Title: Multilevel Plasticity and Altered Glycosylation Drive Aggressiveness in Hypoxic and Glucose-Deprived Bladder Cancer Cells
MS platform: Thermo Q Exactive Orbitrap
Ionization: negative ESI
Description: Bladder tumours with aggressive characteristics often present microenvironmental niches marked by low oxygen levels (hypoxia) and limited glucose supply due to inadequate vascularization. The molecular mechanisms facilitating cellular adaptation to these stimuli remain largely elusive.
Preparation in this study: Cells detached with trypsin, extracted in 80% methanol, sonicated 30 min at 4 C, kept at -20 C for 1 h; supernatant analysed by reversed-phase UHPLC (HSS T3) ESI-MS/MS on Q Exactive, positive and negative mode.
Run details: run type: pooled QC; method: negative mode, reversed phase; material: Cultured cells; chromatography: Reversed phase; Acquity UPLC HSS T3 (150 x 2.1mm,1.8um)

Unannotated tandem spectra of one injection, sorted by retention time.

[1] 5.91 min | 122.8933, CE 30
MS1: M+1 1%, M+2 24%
122.893: 100, 95.013: 18, 78.997: 16, 87.924: 14, 94.992: 9,
73.053: 7

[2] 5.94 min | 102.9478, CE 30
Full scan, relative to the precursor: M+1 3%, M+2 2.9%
87.924: 100, 59.013: 14, 93.447: 10, 95.642: 10, 59.139: 10,
62.801: 10, 68.103: 9, 88.548: 9, 92.629: 9, 58.628: 8

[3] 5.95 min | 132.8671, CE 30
132.867: 100, 68.995: 8, 112.985: 3, 104.985: 1, 61.987: 1,
122.089: 1, 102.098: 1, 62.962: 1, 60.057: 1, 57.040: 1

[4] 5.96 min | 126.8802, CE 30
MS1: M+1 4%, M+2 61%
126.880: 100, 92.607: 5, 101.246: 5, 94.569: 5, 62.629: 4

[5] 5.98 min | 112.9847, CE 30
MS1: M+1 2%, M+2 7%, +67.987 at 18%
68.995: 100

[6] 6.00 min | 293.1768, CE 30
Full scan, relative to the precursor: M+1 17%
221.155: 100, 236.106: 71, 220.148: 34, 61.987: 7, 71.013: 5,
146.961: 4

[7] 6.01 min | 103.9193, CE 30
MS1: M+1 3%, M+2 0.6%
103.919: 100, 87.924: 5, 61.987: 5, 70.773: 2

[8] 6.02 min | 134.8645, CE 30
134.865: 100, 91.922: 2, 90.923: 2, 90.997: 1, 110.055: 1

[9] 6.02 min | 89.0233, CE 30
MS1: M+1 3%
89.023: 100, 71.013: 5, 80.442: 3, 74.201: 3, 53.012: 3,
53.494: 3, 59.529: 2, 53.816: 2

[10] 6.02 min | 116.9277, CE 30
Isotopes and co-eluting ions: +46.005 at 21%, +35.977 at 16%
116.928: 100, 99.925: 25, 66.008: 9, 73.028: 3, 90.008: 2,
59.012: 1

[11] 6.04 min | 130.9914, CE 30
61.987: 100

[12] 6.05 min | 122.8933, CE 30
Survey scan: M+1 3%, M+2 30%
122.893: 100, 95.013: 13, 108.859: 9, 56.518: 8, 104.485: 8,
51.487: 7, 69.676: 7

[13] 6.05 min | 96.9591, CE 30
96.959: 100, 78.958: 9, 79.956: 5

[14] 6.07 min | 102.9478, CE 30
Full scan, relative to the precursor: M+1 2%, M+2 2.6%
87.924: 100, 62.996: 9, 64.720: 8, 53.777: 7

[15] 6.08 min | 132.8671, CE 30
132.867: 100, 68.995: 11, 112.984: 3, 61.987: 2, 124.874: 1,
69.918: 1, 80.889: 1, 63.970: 1, 77.076: 1

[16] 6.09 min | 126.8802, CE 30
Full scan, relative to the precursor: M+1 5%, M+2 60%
126.880: 100, 98.986: 6, 95.056: 5, 69.905: 4

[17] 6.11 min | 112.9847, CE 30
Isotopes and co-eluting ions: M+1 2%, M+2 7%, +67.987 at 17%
68.995: 100

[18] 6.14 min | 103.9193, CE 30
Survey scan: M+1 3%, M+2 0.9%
103.919: 100, 87.924: 6, 61.987: 4, 87.117: 3

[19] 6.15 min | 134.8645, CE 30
134.865: 100, 91.922: 3, 90.924: 2, 122.134: 1

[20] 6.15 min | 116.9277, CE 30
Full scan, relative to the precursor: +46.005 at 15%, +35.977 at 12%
116.928: 100, 99.925: 27, 66.008: 7, 73.028: 5, 70.077: 1

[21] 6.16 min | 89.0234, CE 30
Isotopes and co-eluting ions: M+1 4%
89.023: 100, 71.013: 3, 77.660: 3, 87.312: 3, 68.498: 2,
53.035: 2, 62.789: 2, 54.465: 2, 75.337: 2

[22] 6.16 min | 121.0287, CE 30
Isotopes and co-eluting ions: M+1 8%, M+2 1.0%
121.029: 100, 93.033: 14, 61.987: 7, 111.999: 4, 85.929: 3,
104.924: 3

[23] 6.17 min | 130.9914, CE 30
61.987: 100

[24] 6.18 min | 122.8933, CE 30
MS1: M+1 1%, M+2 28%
122.893: 100, 95.013: 19, 87.924: 10

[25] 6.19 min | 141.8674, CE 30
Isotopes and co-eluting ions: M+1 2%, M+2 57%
141.867: 100, 123.901: 13, 99.925: 5

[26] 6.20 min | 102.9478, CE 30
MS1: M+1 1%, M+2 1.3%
87.924: 100, 59.013: 20, 61.987: 11, 74.065: 11, 53.925: 10

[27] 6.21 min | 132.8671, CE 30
132.867: 100, 68.995: 10, 112.984: 2, 61.987: 2, 63.991: 1,
102.085: 1

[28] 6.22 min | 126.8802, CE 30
126.880: 100, 87.715: 5, 117.089: 5, 67.402: 4

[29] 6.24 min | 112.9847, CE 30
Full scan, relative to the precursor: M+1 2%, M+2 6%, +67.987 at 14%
68.995: 100

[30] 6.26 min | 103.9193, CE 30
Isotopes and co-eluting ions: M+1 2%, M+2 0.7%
103.919: 100, 87.924: 7, 61.987: 4, 94.955: 3

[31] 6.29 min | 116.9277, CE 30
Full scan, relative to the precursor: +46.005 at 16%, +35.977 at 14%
116.928: 100, 99.925: 25, 66.009: 6, 73.028: 5, 59.012: 1,
84.933: 1, 90.884: 1

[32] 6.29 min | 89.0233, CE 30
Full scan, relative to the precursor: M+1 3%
89.023: 100, 61.931: 3, 51.971: 3, 54.937: 2

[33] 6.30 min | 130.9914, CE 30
61.987: 100

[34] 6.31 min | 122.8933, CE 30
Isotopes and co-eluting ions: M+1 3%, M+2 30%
122.894: 100, 95.013: 15, 87.924: 15, 61.987: 10, 78.997: 9,
94.980: 8, 75.907: 7

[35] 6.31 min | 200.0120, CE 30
61.987: 100, 125.898: 47, 200.012: 44, 155.896: 33, 103.919: 16,
57.974: 14, 143.909: 13, 124.890: 7

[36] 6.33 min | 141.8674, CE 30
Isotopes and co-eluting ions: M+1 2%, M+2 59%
141.868: 100, 123.901: 20, 99.925: 7, 96.108: 3, 73.072: 3,
69.047: 3

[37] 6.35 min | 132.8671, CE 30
132.867: 100, 68.995: 15, 112.985: 5, 61.987: 5, 100.053: 1,
88.973: 1, 63.991: 1, 65.997: 1

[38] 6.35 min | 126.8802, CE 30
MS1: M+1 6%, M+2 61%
126.880: 100, 108.245: 6, 100.389: 5, 71.323: 5, 95.288: 5,
56.168: 4, 60.032: 4, 52.820: 4, 53.148: 4

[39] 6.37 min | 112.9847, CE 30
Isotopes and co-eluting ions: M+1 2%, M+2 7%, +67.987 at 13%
68.995: 100

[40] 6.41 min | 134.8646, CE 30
134.865: 100, 91.922: 2, 90.924: 1, 90.997: 1, 107.049: 1

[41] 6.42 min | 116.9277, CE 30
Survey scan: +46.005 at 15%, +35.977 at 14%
116.928: 100, 99.925: 23, 66.008: 7, 73.028: 3, 90.008: 2,
59.013: 1

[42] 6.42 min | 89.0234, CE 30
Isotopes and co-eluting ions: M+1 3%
89.023: 100, 63.935: 2, 57.958: 2, 61.959: 2

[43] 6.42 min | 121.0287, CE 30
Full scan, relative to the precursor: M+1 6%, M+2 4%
121.029: 100, 93.034: 9, 61.987: 5, 70.323: 4, 89.534: 3

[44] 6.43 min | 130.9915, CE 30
61.987: 100

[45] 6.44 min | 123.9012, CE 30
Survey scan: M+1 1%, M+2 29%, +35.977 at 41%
123.901: 100, 87.924: 62, 118.826: 17, 121.213: 16, 72.170: 16,
105.934: 15, 63.567: 15, 91.474: 14, 61.619: 13

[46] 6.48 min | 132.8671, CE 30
132.867: 100, 68.995: 12, 61.987: 2, 112.985: 2, 63.991: 1,
104.985: 1

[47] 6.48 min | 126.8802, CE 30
126.880: 100, 77.812: 6, 86.814: 5, 121.367: 5, 65.328: 4

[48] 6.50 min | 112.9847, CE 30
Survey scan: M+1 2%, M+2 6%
68.995: 100

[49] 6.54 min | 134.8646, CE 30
134.865: 100, 91.922: 1, 90.924: 1

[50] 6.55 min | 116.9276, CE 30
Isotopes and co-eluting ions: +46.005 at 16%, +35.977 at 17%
116.928: 100, 99.925: 28, 66.009: 10, 73.028: 3, 90.008: 2,
109.122: 1

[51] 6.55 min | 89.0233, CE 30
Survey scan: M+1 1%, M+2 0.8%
89.023: 100, 69.887: 4, 59.055: 3, 60.914: 3, 53.058: 3

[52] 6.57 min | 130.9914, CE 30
61.987: 100

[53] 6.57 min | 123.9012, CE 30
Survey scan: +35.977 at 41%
123.901: 100, 87.924: 96, 120.741: 15, 104.531: 15, 68.458: 12,
57.180: 12, 58.134: 11

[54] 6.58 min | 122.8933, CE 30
122.894: 100, 61.987: 11, 95.013: 11, 91.991: 9, 71.086: 9,
95.061: 9, 95.905: 9

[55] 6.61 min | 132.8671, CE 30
132.867: 100, 68.995: 15, 112.985: 5, 61.987: 2, 71.013: 1,
63.991: 1, 129.916: 1

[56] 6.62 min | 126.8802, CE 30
126.880: 100, 110.225: 4, 72.404: 4, 60.722: 4, 75.800: 4,
80.606: 4, 71.129: 3, 73.515: 3, 56.702: 3, 51.186: 3,
69.164: 3, 50.591: 3, 69.452: 3

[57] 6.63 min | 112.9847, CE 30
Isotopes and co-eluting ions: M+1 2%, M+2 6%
68.995: 100

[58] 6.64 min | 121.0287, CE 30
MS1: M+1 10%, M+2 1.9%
121.029: 100, 61.987: 11, 93.033: 7, 61.023: 4

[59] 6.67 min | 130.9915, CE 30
61.987: 100

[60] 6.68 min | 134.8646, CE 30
134.865: 100, 91.922: 1, 90.924: 1, 100.072: 1

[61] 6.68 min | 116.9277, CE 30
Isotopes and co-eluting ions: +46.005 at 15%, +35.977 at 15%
116.928: 100, 99.925: 26, 66.008: 6, 73.028: 5, 59.013: 2,
100.925: 2, 90.008: 2

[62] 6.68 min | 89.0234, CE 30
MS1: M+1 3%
89.023: 100, 83.657: 4, 71.012: 3, 70.344: 3, 87.321: 3,
70.333: 3, 57.189: 3, 53.344: 2

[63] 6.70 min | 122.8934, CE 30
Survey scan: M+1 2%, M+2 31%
122.893: 100, 95.013: 20, 78.997: 12, 61.987: 10
